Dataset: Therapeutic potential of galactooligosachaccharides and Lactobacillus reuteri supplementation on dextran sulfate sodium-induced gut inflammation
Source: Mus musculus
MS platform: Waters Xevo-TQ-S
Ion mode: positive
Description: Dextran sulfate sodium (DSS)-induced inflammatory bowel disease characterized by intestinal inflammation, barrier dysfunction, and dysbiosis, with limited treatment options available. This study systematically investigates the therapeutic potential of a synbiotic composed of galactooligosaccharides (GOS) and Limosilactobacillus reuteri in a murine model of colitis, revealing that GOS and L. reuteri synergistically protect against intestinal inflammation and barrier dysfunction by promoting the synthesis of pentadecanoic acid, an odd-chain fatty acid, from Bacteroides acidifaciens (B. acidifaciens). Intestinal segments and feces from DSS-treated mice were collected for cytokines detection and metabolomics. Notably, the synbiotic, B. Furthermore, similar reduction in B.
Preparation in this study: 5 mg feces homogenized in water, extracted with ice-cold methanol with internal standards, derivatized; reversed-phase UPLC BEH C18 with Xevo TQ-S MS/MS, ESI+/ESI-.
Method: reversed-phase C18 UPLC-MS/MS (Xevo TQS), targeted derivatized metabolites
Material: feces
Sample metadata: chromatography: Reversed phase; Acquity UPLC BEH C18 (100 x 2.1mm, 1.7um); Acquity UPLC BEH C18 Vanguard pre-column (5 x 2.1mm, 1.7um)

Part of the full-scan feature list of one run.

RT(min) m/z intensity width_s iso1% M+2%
9.02 507.200 7.3e3 3 - -
9.06 561.200 2.6e3 1 - -
9.10 561.200 1.9e4 2 - -
9.12 507.200 4.0e3 2 - -
9.13 538.200 3.9e3 1 - -
9.18 563.200 3.5e3 3 - -
9.18 538.200 8.5e3 2 - -
9.19 559.200 6.2e3 3 - -
9.20 479.300 7.9e3 3 - -
9.21 535.200 5.1e3 2 - -
9.23 583.200 2.4e3 4 - -
9.27 559.200 8.0e3 1 - -
9.29 451.300 2.1e4 2 - -
9.38 563.200 4.0e3 3 - -
9.44 451.300 5.1e3 2 - -
9.46 561.200 2.7e3 2 - -
9.48 559.200 3.1e3 2 - -
9.51 583.200 3.0e3 1 - -
9.58 583.200 2.2e3 2 - -
9.61 479.300 2.9e3 3 - -
9.63 451.300 2.0e3 1 - -
9.64 563.200 5.9e3 1 - -
9.65 280.900 2.4e4 2 - -
9.66 507.200 7.2e3 4 - -
9.67 559.200 1.4e4 2 - -
9.74 561.200 9.6e3 1 - -
9.75 563.200 4.0e3 2 - -
9.77 583.200 5.5e3 2 - -
9.84 479.300 4.3e3 2 - -
9.85 583.200 4.9e3 1 - -
9.85 561.200 4.9e3 2 - -
9.90 507.200 8.3e3 3 - -
9.93 479.300 2.2e3 2 - -
9.98 583.200 6.7e3 2 - -
9.98 535.200 3.7e3 2 - -
10.06 535.200 4.8e3 2 - -
10.06 479.300 2.1e3 1 - -
10.07 561.200 9.4e3 1 - -
10.07 563.200 7.2e3 3 - -
10.09 507.200 3.7e3 2 - -
